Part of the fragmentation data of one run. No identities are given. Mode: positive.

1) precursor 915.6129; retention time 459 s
mass_to_charge: [149.135, 167.034, 257.224, 259.241, 265.106, 273.073, 299.057, 317.064, 345.095, 357.244, 363.107, 425.268, 426.271, 427.314, 441.266, 473.327, 509.293, 557.287, 603.326, 621.343, 622.348, 897.584, 897.699, 898.588, 899.593, 911.565, 912.564, 913.566]
rel: [10, 10, 36, 12, 29, 12, 18, 14, 40, 12, 24, 16, 12, 11, 11, 23, 15, 11, 28, 14, 11, 100, 9, 90, 16, 12, 15, 18]

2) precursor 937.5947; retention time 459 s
mass_to_charge: [101.906, 203.005, 449.272, 480.311, 501.324, 511.286, 563.329, 564.338, 600.819, 603.309, 657.289, 661.268, 661.336, 663.319, 755.796, 774.949, 796.940, 804.470, 829.488, 878.546, 879.544, 893.513, 893.581, 894.589, 921.538, 933.552, 934.571, 935.540]
rel: [26, 26, 37, 26, 26, 26, 100, 52, 25, 38, 25, 25, 55, 35, 32, 26, 27, 29, 25, 26, 37, 28, 38, 31, 30, 68, 55, 66]

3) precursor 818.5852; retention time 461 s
mass_to_charge: [141.070, 177.161, 179.068, 204.118, 226.954, 231.141, 257.223, 265.111, 268.099, 274.246, 302.187, 344.247, 395.139, 395.216, 493.172, 497.224, 524.307, 536.556, 539.347, 542.322, 543.328, 544.333, 550.840, 589.693, 709.299, 815.514, 816.496, 816.715]
rel: [13, 15, 11, 12, 12, 14, 18, 12, 27, 16, 11, 13, 11, 12, 11, 15, 12, 11, 11, 100, 56, 14, 11, 11, 13, 28, 30, 11]

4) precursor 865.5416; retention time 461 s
mass_to_charge: [107.087, 163.150, 189.162, 203.176, 257.227, 275.239, 315.046, 336.112, 343.110, 425.299, 427.274, 449.263, 550.308, 589.284, 590.283, 592.319, 664.406, 758.985, 791.558, 807.527, 819.553, 820.544, 822.548, 849.494, 851.477, 851.543, 862.592, 863.535]
rel: [19, 19, 28, 28, 100, 22, 21, 18, 21, 18, 22, 26, 20, 64, 30, 28, 20, 19, 19, 18, 38, 25, 22, 18, 21, 23, 30, 56]

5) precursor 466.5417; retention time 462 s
mass_to_charge: [95.086, 147.117, 152.080, 167.034, 173.058, 175.153, 191.053, 203.076, 215.183, 224.881, 229.193, 243.142, 243.725, 267.169, 275.103, 283.247, 316.131, 316.659, 327.160, 340.229, 354.042, 355.774, 383.152, 401.207, 447.283, 463.343, 463.780, 464.351]
rel: [53, 72, 57, 38, 41, 41, 48, 36, 40, 43, 48, 51, 53, 50, 47, 58, 38, 54, 40, 43, 48, 40, 38, 47, 38, 37, 100, 48]

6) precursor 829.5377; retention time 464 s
mass_to_charge: [93.073, 161.136, 201.127, 214.168, 235.134, 271.245, 311.242, 312.242, 313.264, 428.286, 491.237, 505.835, 517.253, 518.260, 535.260, 536.305, 605.348, 657.375, 775.495, 776.479, 793.502, 811.512, 811.568, 812.525, 813.520, 814.498, 816.493, 827.517]
rel: [27, 28, 28, 28, 28, 44, 31, 27, 27, 43, 27, 31, 57, 69, 100, 55, 28, 30, 44, 37, 86, 69, 39, 32, 31, 35, 31, 31]

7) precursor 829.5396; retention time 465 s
mass_to_charge: [135.118, 149.133, 257.081, 257.224, 258.231, 259.026, 313.255, 479.260, 484.188, 499.247, 501.251, 503.327, 517.256, 518.263, 535.265, 553.276, 603.351, 775.506, 776.480, 793.513, 794.516, 796.516, 811.511, 812.534, 813.532, 824.977, 826.584, 827.518]
rel: [36, 34, 35, 100, 32, 46, 34, 45, 34, 48, 36, 36, 64, 42, 79, 67, 33, 37, 33, 82, 53, 36, 68, 51, 33, 33, 46, 66]

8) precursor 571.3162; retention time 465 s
mass_to_charge: [97.064, 149.096, 163.163, 209.116, 229.085, 235.066, 243.083, 265.046, 273.077, 281.024, 337.193, 350.911, 375.003, 375.204, 449.238, 467.314, 506.278, 507.520, 509.234, 512.315, 530.818, 537.774, 538.263, 539.290, 550.806, 556.333, 563.392, 569.312]
rel: [51, 52, 52, 47, 42, 44, 47, 49, 54, 53, 51, 52, 43, 53, 49, 100, 61, 55, 49, 53, 53, 47, 43, 53, 44, 45, 55, 88]

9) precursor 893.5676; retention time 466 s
mass_to_charge: [137.137, 160.121, 161.130, 173.021, 221.139, 257.224, 258.236, 275.237, 277.114, 302.232, 319.225, 319.281, 320.232, 327.103, 399.236, 449.265, 450.271, 465.265, 467.278, 468.280, 477.180, 604.336, 617.295, 621.334, 639.320, 854.563, 890.551, 891.543]
rel: [18, 13, 13, 48, 14, 25, 15, 19, 14, 17, 81, 14, 27, 15, 15, 82, 17, 24, 100, 47, 13, 16, 14, 14, 13, 18, 13, 30]

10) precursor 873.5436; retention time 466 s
mass_to_charge: [137.073, 153.056, 171.053, 173.129, 175.074, 189.124, 211.156, 257.125, 257.229, 285.095, 311.203, 341.251, 392.185, 441.262, 442.296, 471.342, 575.297, 597.280, 599.289, 665.370, 812.426, 837.494, 853.555, 854.591, 870.545, 870.591, 871.505, 871.564]
rel: [37, 31, 32, 38, 35, 32, 34, 35, 100, 35, 35, 32, 32, 37, 46, 32, 48, 57, 38, 35, 39, 40, 45, 35, 45, 39, 46, 72]

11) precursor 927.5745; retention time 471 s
mass_to_charge: [255.211, 257.226, 258.234, 260.250, 275.242, 277.071, 329.067, 330.065, 331.082, 375.077, 441.298, 448.273, 473.268, 474.278, 476.255, 544.290, 575.270, 587.281, 651.335, 851.514, 852.510, 882.560, 889.525, 890.540, 909.549, 913.605, 924.561, 925.545]
rel: [25, 63, 17, 22, 15, 16, 26, 24, 21, 23, 21, 19, 24, 24, 17, 17, 29, 15, 15, 74, 42, 16, 24, 19, 18, 19, 17, 100]

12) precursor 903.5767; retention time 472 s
mass_to_charge: [219.028, 258.234, 259.242, 273.232, 321.152, 352.016, 437.266, 438.284, 444.285, 453.260, 459.305, 481.302, 507.251, 609.297, 627.311, 631.330, 633.312, 644.262, 837.550, 852.574, 863.532, 865.566, 869.552, 885.559, 899.549, 901.532, 901.568, 903.568]
rel: [34, 40, 46, 35, 42, 34, 75, 34, 40, 36, 87, 39, 61, 33, 44, 39, 97, 35, 38, 34, 36, 59, 37, 42, 48, 68, 57, 100]

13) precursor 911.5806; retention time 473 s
mass_to_charge: [257.226, 258.231, 269.044, 271.060, 273.224, 275.236, 313.036, 359.075, 437.270, 453.259, 505.247, 507.272, 545.289, 546.291, 557.294, 573.293, 575.300, 589.280, 633.308, 634.307, 635.312, 837.518, 865.531, 865.569, 866.553, 894.560, 909.550, 911.568]
rel: [35, 18, 15, 8, 7, 8, 8, 8, 9, 10, 15, 7, 32, 15, 7, 18, 8, 34, 19, 17, 9, 8, 12, 19, 11, 11, 66, 100]

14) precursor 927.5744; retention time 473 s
mass_to_charge: [135.114, 201.161, 203.182, 257.224, 258.232, 301.031, 306.068, 329.068, 363.072, 375.071, 498.293, 557.271, 587.304, 606.356, 613.278, 851.514, 852.500, 865.552, 881.560, 882.560, 889.520, 890.551, 891.548, 892.566, 911.553, 923.563, 924.566, 925.554]
rel: [19, 21, 36, 67, 33, 18, 20, 55, 19, 19, 19, 18, 18, 19, 18, 76, 21, 21, 31, 19, 21, 86, 19, 20, 22, 52, 48, 100]

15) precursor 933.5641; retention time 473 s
mass_to_charge: [191.180, 215.183, 227.104, 237.085, 257.225, 329.066, 334.171, 378.078, 411.296, 441.293, 473.258, 493.261, 509.292, 573.304, 591.285, 661.304, 887.502, 889.521, 890.545, 891.561, 892.559, 895.520, 912.561, 917.548, 929.574, 930.571, 931.531, 931.603]
rel: [19, 30, 21, 21, 66, 20, 20, 23, 20, 28, 28, 34, 24, 24, 22, 22, 22, 35, 100, 57, 29, 26, 22, 22, 30, 34, 46, 33]

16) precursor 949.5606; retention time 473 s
mass_to_charge: [107.085, 143.089, 153.022, 158.983, 195.029, 211.070, 220.043, 241.071, 245.020, 257.231, 259.245, 449.268, 461.136, 479.231, 485.284, 516.315, 635.298, 673.311, 873.549, 907.549, 908.578, 910.522, 910.569, 931.580, 932.591, 945.559, 946.559, 947.540]
rel: [36, 39, 38, 39, 34, 37, 34, 54, 36, 49, 43, 59, 35, 41, 34, 41, 41, 39, 35, 70, 39, 35, 100, 41, 40, 48, 50, 99]

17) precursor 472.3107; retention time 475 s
mass_to_charge: [137.132, 152.149, 165.021, 177.095, 199.058, 201.155, 257.229, 258.263, 269.099, 278.149, 293.143, 300.194, 310.173, 345.145, 352.172, 352.221, 361.167, 381.215, 405.128, 412.275, 417.247, 423.215, 429.759, 431.216, 449.779, 452.272, 465.274, 470.288]
rel: [24, 28, 33, 27, 25, 45, 23, 24, 28, 22, 23, 23, 32, 25, 30, 28, 23, 22, 23, 100, 22, 26, 26, 26, 26, 26, 23, 33]

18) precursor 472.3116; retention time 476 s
mass_to_charge: [121.101, 156.092, 175.077, 186.971, 195.049, 233.051, 236.148, 243.133, 253.155, 276.171, 308.139, 333.654, 366.181, 395.317, 411.252, 412.225, 412.285, 413.279, 430.209, 433.223, 436.228, 441.262, 442.778, 445.249, 446.232, 453.314, 454.256, 470.263]
rel: [29, 28, 26, 25, 30, 30, 29, 25, 26, 28, 31, 28, 37, 28, 41, 31, 100, 54, 26, 33, 33, 31, 26, 32, 35, 31, 33, 29]

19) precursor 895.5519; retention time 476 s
mass_to_charge: [175.148, 187.145, 189.167, 203.177, 215.179, 257.227, 258.235, 259.245, 276.247, 449.268, 451.291, 459.312, 467.268, 507.245, 523.252, 579.304, 601.283, 615.324, 619.319, 621.303, 622.326, 859.527, 874.507, 878.527, 891.567, 892.542, 892.591, 893.555]
rel: [18, 13, 12, 16, 17, 100, 33, 14, 14, 13, 13, 11, 13, 17, 19, 14, 12, 13, 12, 12, 14, 11, 19, 20, 24, 25, 13, 42]

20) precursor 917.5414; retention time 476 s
mass_to_charge: [151.073, 257.229, 273.221, 275.237, 287.053, 335.132, 379.260, 407.268, 427.293, 515.289, 544.288, 592.305, 598.245, 622.353, 641.274, 642.263, 858.508, 861.565, 869.539, 871.558, 879.590, 897.576, 899.535, 901.529, 912.566, 913.574, 914.572, 915.585]
rel: [35, 32, 36, 56, 34, 31, 35, 48, 61, 39, 36, 36, 35, 32, 83, 54, 35, 37, 35, 37, 42, 43, 52, 39, 32, 83, 61, 100]

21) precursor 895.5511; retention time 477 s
mass_to_charge: [93.130, 147.117, 149.138, 161.132, 189.165, 201.161, 229.198, 257.228, 258.227, 259.242, 275.238, 465.255, 585.284, 607.282, 621.304, 757.429, 841.525, 849.541, 852.547, 867.538, 877.523, 878.538, 879.513, 880.599, 881.555, 891.534, 892.546, 893.551]
rel: [17, 36, 19, 19, 22, 31, 21, 100, 25, 32, 38, 27, 28, 21, 19, 19, 22, 19, 18, 19, 25, 19, 27, 22, 23, 54, 45, 96]

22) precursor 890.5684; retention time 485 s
mass_to_charge: [153.046, 161.142, 239.114, 257.225, 319.220, 348.197, 444.286, 445.292, 460.335, 463.248, 467.270, 477.306, 596.291, 597.288, 614.306, 615.311, 616.303, 633.323, 850.532, 868.590, 869.517, 872.546, 873.518, 886.560, 887.529, 887.579, 888.520, 888.566]
rel: [23, 25, 22, 39, 22, 28, 30, 31, 24, 32, 28, 23, 37, 23, 100, 58, 29, 24, 28, 28, 31, 27, 24, 52, 31, 31, 38, 28]

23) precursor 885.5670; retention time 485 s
mass_to_charge: [135.114, 137.134, 153.062, 155.091, 171.112, 175.144, 201.163, 257.227, 258.230, 322.064, 405.246, 415.275, 425.266, 426.259, 441.282, 443.284, 444.271, 461.292, 571.294, 596.305, 605.351, 615.228, 615.294, 868.549, 869.552, 881.556, 882.535, 883.533]
rel: [39, 30, 37, 30, 31, 44, 33, 100, 33, 31, 30, 42, 92, 30, 30, 84, 65, 34, 40, 45, 30, 33, 31, 45, 30, 44, 55, 72]

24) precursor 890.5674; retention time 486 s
mass_to_charge: [257.231, 258.231, 299.239, 358.146, 366.900, 427.282, 444.279, 445.231, 449.271, 466.267, 538.780, 553.669, 596.296, 597.242, 614.304, 615.299, 615.355, 616.313, 617.308, 849.527, 869.543, 870.535, 872.543, 873.490, 873.537, 887.505, 887.584, 888.541]
rel: [44, 80, 37, 38, 44, 55, 82, 53, 58, 49, 39, 35, 39, 46, 94, 84, 55, 39, 68, 44, 41, 37, 46, 68, 62, 67, 68, 100]

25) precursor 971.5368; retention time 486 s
mass_to_charge: [187.151, 257.227, 672.267, 697.335, 890.547, 904.524, 905.495, 912.481, 913.485, 914.471, 917.184, 930.497, 931.501, 932.499, 933.498, 933.527, 933.631, 934.536, 940.497, 941.480, 948.506, 949.519, 950.496, 960.505, 967.570, 968.557, 968.662, 969.532]
rel: [29, 28, 26, 26, 31, 30, 27, 83, 60, 49, 25, 92, 41, 100, 41, 57, 41, 46, 35, 27, 49, 37, 48, 35, 31, 39, 30, 43]

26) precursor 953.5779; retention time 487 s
mass_to_charge: [163.152, 187.156, 189.085, 202.161, 235.094, 251.088, 275.238, 283.056, 409.050, 463.270, 464.329, 481.297, 496.323, 574.299, 604.315, 655.387, 890.550, 891.551, 907.568, 909.559, 916.559, 932.527, 935.587, 949.535, 949.574, 950.465, 950.542, 951.564]
rel: [27, 25, 26, 26, 28, 25, 40, 27, 30, 25, 26, 29, 30, 26, 29, 28, 32, 70, 43, 30, 30, 28, 37, 35, 27, 35, 42, 100]

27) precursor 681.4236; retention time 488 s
mass_to_charge: [141.089, 161.102, 186.143, 230.034, 235.133, 248.151, 275.244, 288.925, 291.220, 292.165, 358.218, 398.706, 405.310, 449.281, 465.311, 479.255, 521.399, 545.234, 552.437, 608.362, 621.390, 634.883, 657.864, 662.216, 675.464, 678.443, 678.502, 679.400]
rel: [53, 63, 49, 56, 47, 51, 49, 52, 53, 47, 52, 52, 58, 58, 52, 54, 52, 59, 49, 52, 100, 68, 49, 54, 53, 59, 95, 61]

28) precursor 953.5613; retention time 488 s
mass_to_charge: [163.117, 243.213, 257.223, 260.246, 342.177, 409.259, 435.179, 495.299, 497.489, 548.356, 572.245, 591.244, 592.333, 619.289, 675.366, 677.330, 891.509, 907.498, 908.475, 908.529, 910.536, 911.546, 912.510, 913.527, 949.435, 949.574, 950.545, 951.568]
rel: [59, 47, 72, 54, 47, 45, 50, 49, 54, 50, 46, 46, 50, 62, 48, 62, 57, 63, 46, 85, 69, 47, 54, 70, 61, 73, 71, 100]

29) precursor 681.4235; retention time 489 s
mass_to_charge: [109.101, 145.101, 147.114, 177.088, 185.135, 281.180, 311.163, 327.185, 359.401, 425.280, 449.279, 453.737, 463.313, 467.300, 480.323, 527.312, 528.320, 561.814, 603.376, 604.389, 619.031, 621.389, 627.872, 639.898, 643.417, 658.743, 678.413, 678.459]
rel: [31, 36, 26, 46, 29, 40, 37, 34, 26, 43, 49, 28, 26, 52, 28, 71, 42, 26, 66, 60, 28, 100, 26, 29, 26, 26, 42, 35]

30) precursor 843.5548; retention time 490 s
mass_to_charge: [159.115, 161.130, 201.163, 203.182, 215.183, 257.125, 257.228, 258.233, 259.244, 273.040, 339.240, 357.252, 362.927, 400.291, 415.288, 425.274, 531.286, 533.281, 535.247, 549.286, 573.289, 603.385, 807.510, 811.499, 823.545, 825.529, 826.559, 840.552]
rel: [38, 62, 49, 69, 58, 37, 88, 100, 51, 44, 35, 49, 32, 44, 36, 35, 37, 35, 47, 45, 79, 31, 55, 69, 34, 62, 42, 31]

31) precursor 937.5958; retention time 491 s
mass_to_charge: [201.195, 229.049, 239.175, 256.960, 257.224, 277.155, 311.116, 311.207, 377.250, 449.273, 495.309, 556.300, 563.340, 658.312, 663.328, 682.426, 885.601, 889.534, 890.532, 892.536, 893.587, 894.589, 895.589, 912.574, 933.495, 933.568, 934.536, 935.554]
rel: [32, 32, 38, 32, 100, 36, 34, 37, 33, 44, 60, 35, 44, 35, 38, 57, 34, 33, 47, 37, 67, 74, 41, 33, 37, 37, 37, 81]

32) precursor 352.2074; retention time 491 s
mass_to_charge: [87.017, 93.073, 143.085, 160.131, 161.138, 177.167, 181.128, 183.118, 193.155, 199.141, 201.164, 226.148, 243.036, 270.115, 302.692, 309.174, 311.235, 327.197, 331.335, 333.269, 342.190, 350.184, 350.661]
rel: [87, 70, 71, 73, 73, 79, 98, 84, 80, 75, 70, 84, 66, 100, 86, 68, 66, 68, 89, 71, 86, 79, 77]

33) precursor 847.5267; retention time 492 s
mass_to_charge: [145.077, 183.104, 187.152, 189.169, 208.153, 228.116, 255.213, 257.230, 258.232, 273.221, 279.099, 385.273, 403.283, 534.323, 553.250, 571.333, 573.293, 575.273, 681.422, 729.418, 811.496, 812.495, 826.545, 829.515, 830.509, 831.496, 843.529, 844.542]
rel: [41, 37, 53, 39, 39, 46, 72, 100, 88, 39, 42, 46, 77, 34, 39, 38, 43, 35, 55, 34, 35, 34, 41, 88, 49, 44, 72, 50]

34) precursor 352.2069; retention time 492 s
mass_to_charge: [109.103, 124.987, 137.055, 161.095, 171.121, 177.082, 193.058, 194.113, 252.077, 261.192, 267.059, 275.186, 277.101, 278.196, 292.197, 310.180, 311.173, 320.742, 331.289, 333.186, 334.135, 349.184, 350.197, 352.202]
rel: [8, 6, 8, 6, 8, 6, 6, 5, 7, 7, 5, 8, 6, 6, 7, 6, 7, 6, 6, 8, 7, 13, 7, 100]

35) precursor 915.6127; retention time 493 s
mass_to_charge: [139.038, 145.099, 163.150, 189.166, 257.228, 259.240, 265.107, 273.082, 299.056, 345.102, 347.111, 357.245, 363.107, 427.278, 427.320, 455.320, 473.329, 501.327, 557.294, 603.330, 621.348, 895.539, 897.586, 898.592, 911.567, 912.568, 913.576, 915.599]
rel: [18, 16, 16, 25, 42, 17, 38, 18, 37, 53, 20, 25, 37, 19, 32, 17, 33, 19, 17, 32, 27, 16, 53, 29, 34, 17, 27, 100]

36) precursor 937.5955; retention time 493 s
mass_to_charge: [109.103, 187.145, 197.134, 211.162, 251.168, 257.225, 275.064, 276.247, 278.206, 314.224, 365.207, 398.681, 436.291, 494.255, 523.230, 563.340, 600.404, 663.395, 667.351, 681.416, 869.510, 889.018, 893.583, 894.605, 933.543, 934.563, 935.559, 937.582]
rel: [4, 4, 4, 4, 4, 25, 5, 4, 4, 5, 5, 5, 5, 4, 4, 7, 4, 4, 4, 5, 7, 4, 5, 6, 5, 7, 11, 100]

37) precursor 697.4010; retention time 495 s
mass_to_charge: [129.057, 174.130, 191.173, 257.224, 257.246, 373.101, 398.246, 416.242, 417.107, 424.899, 504.072, 538.174, 567.333, 591.234, 611.104, 634.843, 635.395, 638.760, 643.386, 647.857, 667.887, 672.865, 686.902, 693.412, 693.471, 694.927, 695.382, 695.428]
rel: [75, 66, 79, 100, 85, 65, 72, 69, 74, 99, 71, 74, 65, 66, 74, 69, 65, 85, 84, 69, 65, 72, 74, 76, 65, 68, 82, 97]

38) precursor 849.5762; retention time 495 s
mass_to_charge: [123.117, 173.029, 189.090, 217.152, 233.041, 257.224, 258.232, 273.221, 314.152, 339.129, 347.125, 381.226, 422.277, 424.255, 445.932, 449.264, 450.271, 451.273, 559.269, 573.317, 574.323, 607.398, 617.814, 833.532, 833.584, 834.535, 835.538, 847.531]
rel: [13, 18, 12, 11, 11, 37, 13, 13, 11, 12, 12, 12, 13, 16, 14, 100, 31, 15, 16, 37, 18, 14, 12, 15, 12, 23, 14, 18]

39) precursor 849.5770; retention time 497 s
mass_to_charge: [105.068, 125.131, 173.022, 173.142, 187.147, 196.100, 203.175, 253.148, 257.227, 275.047, 288.932, 351.205, 354.409, 378.116, 382.288, 405.247, 411.214, 422.277, 449.266, 450.273, 548.241, 560.301, 573.319, 574.331, 816.771, 833.498, 836.537, 847.523]
rel: [13, 11, 16, 14, 10, 11, 11, 11, 15, 11, 11, 13, 12, 12, 13, 12, 13, 12, 100, 49, 14, 18, 36, 12, 11, 13, 14, 33]

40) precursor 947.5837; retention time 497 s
mass_to_charge: [161.067, 161.135, 171.118, 204.232, 214.174, 215.110, 257.224, 259.242, 275.232, 350.407, 433.268, 453.271, 459.282, 489.245, 501.293, 601.329, 630.300, 671.325, 672.327, 673.316, 681.402, 725.428, 857.534, 868.085, 914.580, 944.541, 944.592, 945.563]
rel: [26, 24, 25, 25, 27, 24, 86, 25, 24, 24, 27, 28, 25, 39, 25, 25, 30, 100, 33, 38, 29, 24, 28, 25, 83, 26, 39, 38]

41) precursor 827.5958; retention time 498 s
mass_to_charge: [153.055, 173.133, 179.150, 189.163, 193.085, 193.173, 217.193, 229.197, 233.150, 255.214, 257.085, 257.226, 259.245, 273.226, 275.238, 287.239, 330.251, 333.038, 357.240, 409.264, 410.270, 427.283, 428.283, 479.314, 533.326, 791.561, 810.490, 825.561]
rel: [35, 50, 43, 47, 55, 34, 46, 58, 38, 46, 35, 97, 35, 53, 63, 38, 36, 35, 69, 98, 60, 44, 45, 62, 68, 100, 33, 43]

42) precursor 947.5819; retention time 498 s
mass_to_charge: [135.141, 249.026, 257.229, 258.233, 275.233, 425.259, 427.287, 489.314, 495.360, 499.252, 626.286, 633.294, 638.333, 671.314, 671.713, 672.323, 849.517, 869.495, 871.498, 906.543, 907.555, 908.572, 914.584, 915.623, 916.581, 943.551, 943.589, 945.597]
rel: [24, 22, 27, 28, 26, 39, 24, 20, 20, 20, 35, 22, 25, 100, 23, 80, 26, 21, 22, 24, 20, 27, 57, 28, 25, 20, 27, 93]

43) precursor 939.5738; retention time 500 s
mass_to_charge: [133.101, 159.876, 173.133, 215.858, 257.225, 267.025, 306.132, 335.105, 367.086, 449.261, 465.274, 481.249, 513.249, 563.325, 601.297, 659.317, 662.307, 663.314, 669.312, 867.584, 890.555, 895.556, 897.571, 909.571, 935.562, 936.560, 937.578, 939.561]
rel: [15, 7, 8, 7, 10, 8, 9, 7, 8, 7, 9, 13, 9, 10, 7, 8, 7, 22, 7, 8, 7, 8, 8, 7, 15, 12, 46, 100]

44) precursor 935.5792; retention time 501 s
mass_to_charge: [189.163, 191.148, 257.226, 279.084, 422.186, 437.267, 449.248, 472.317, 473.260, 491.274, 510.316, 514.297, 528.233, 563.325, 615.263, 651.275, 659.350, 661.302, 663.304, 889.512, 892.526, 893.533, 895.544, 931.511, 931.569, 932.546, 933.549, 933.704]
rel: [73, 52, 100, 54, 56, 61, 60, 56, 78, 63, 51, 53, 51, 69, 87, 54, 59, 68, 83, 75, 62, 57, 77, 60, 57, 90, 63, 51]

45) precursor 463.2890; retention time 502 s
mass_to_charge: [125.057, 151.039, 151.078, 184.005, 226.948, 232.107, 237.112, 244.148, 256.229, 297.194, 311.112, 324.132, 324.652, 329.909, 336.101, 344.878, 353.083, 373.132, 374.202, 383.156, 410.315, 423.747, 432.175, 443.296, 453.283, 454.288, 454.810, 463.284]
rel: [15, 18, 21, 15, 16, 14, 15, 16, 14, 15, 13, 20, 16, 17, 14, 14, 14, 14, 17, 15, 18, 22, 14, 15, 20, 20, 21, 100]

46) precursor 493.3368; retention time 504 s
mass_to_charge: [109.098, 149.025, 158.107, 187.155, 241.184, 257.234, 263.195, 266.184, 270.311, 289.027, 299.063, 301.211, 322.039, 330.234, 333.137, 335.663, 344.132, 391.188, 435.304, 447.285, 450.292, 454.738, 462.255, 464.281, 475.281, 475.355, 480.393, 481.778]
rel: [56, 47, 41, 42, 49, 52, 44, 43, 54, 44, 43, 100, 41, 42, 46, 45, 46, 60, 48, 88, 48, 46, 51, 54, 43, 52, 43, 44]

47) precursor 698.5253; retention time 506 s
mass_to_charge: [91.056, 96.086, 160.118, 184.083, 225.051, 226.944, 229.066, 258.289, 291.193, 372.198, 382.112, 390.212, 513.283, 517.734, 526.296, 530.357, 531.379, 548.379, 548.464, 550.372, 557.393, 629.429, 637.393, 677.395, 678.406, 680.499, 691.359, 696.460]
rel: [32, 27, 29, 32, 30, 39, 25, 26, 32, 24, 29, 32, 28, 29, 30, 43, 31, 100, 26, 34, 27, 28, 29, 32, 25, 51, 34, 27]

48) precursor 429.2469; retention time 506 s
mass_to_charge: [137.066, 147.117, 151.075, 153.053, 165.048, 171.076, 177.169, 179.148, 186.097, 187.147, 203.108, 217.117, 226.951, 227.172, 257.226, 258.236, 259.242, 272.245, 304.082, 330.190, 333.214, 339.231, 396.734, 409.302, 426.299, 427.228, 427.285, 427.311]
rel: [35, 33, 95, 66, 37, 34, 39, 41, 39, 39, 38, 34, 44, 34, 36, 52, 66, 34, 36, 37, 42, 42, 44, 49, 39, 41, 57, 100]

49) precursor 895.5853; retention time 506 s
mass_to_charge: [111.116, 153.056, 159.118, 257.227, 275.237, 340.225, 443.242, 449.266, 450.274, 452.295, 465.242, 465.272, 468.285, 469.285, 499.246, 551.306, 575.301, 591.307, 601.309, 617.305, 618.307, 619.304, 877.531, 878.543, 881.579, 891.540, 892.553, 893.555]
rel: [11, 10, 11, 16, 15, 12, 11, 42, 23, 10, 12, 12, 36, 20, 14, 12, 13, 12, 11, 11, 13, 14, 11, 15, 13, 33, 13, 100]

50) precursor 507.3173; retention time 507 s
mass_to_charge: [107.094, 140.041, 161.132, 179.142, 185.083, 217.117, 220.952, 229.189, 243.048, 258.077, 278.134, 294.134, 305.119, 332.052, 339.150, 357.148, 369.160, 401.226, 434.897, 436.164, 449.245, 453.249, 457.764, 469.277, 475.784, 477.287, 484.752, 485.361]
rel: [100, 94, 69, 74, 90, 69, 71, 68, 85, 79, 72, 71, 76, 84, 88, 74, 68, 68, 78, 97, 75, 69, 81, 78, 69, 78, 78, 72]

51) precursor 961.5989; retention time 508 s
mass_to_charge: [173.029, 175.153, 257.225, 356.919, 443.154, 449.271, 469.275, 473.262, 535.274, 569.192, 589.764, 639.293, 657.379, 685.330, 686.332, 687.346, 695.021, 741.441, 801.468, 895.987, 906.555, 915.532, 916.539, 916.614, 919.539, 943.579, 959.552, 959.626]
rel: [17, 20, 29, 18, 21, 17, 19, 18, 20, 18, 17, 16, 16, 100, 31, 30, 20, 18, 16, 16, 16, 25, 23, 21, 18, 20, 24, 20]

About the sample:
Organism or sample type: Cyanobacteria
Mass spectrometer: maXis
Study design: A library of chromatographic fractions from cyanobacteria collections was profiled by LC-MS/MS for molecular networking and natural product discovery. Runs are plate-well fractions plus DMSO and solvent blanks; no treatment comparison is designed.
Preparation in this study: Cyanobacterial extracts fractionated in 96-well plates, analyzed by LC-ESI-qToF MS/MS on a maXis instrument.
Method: LC-ESI-qToF MS/MS, maXis
Data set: Cyanobacteria
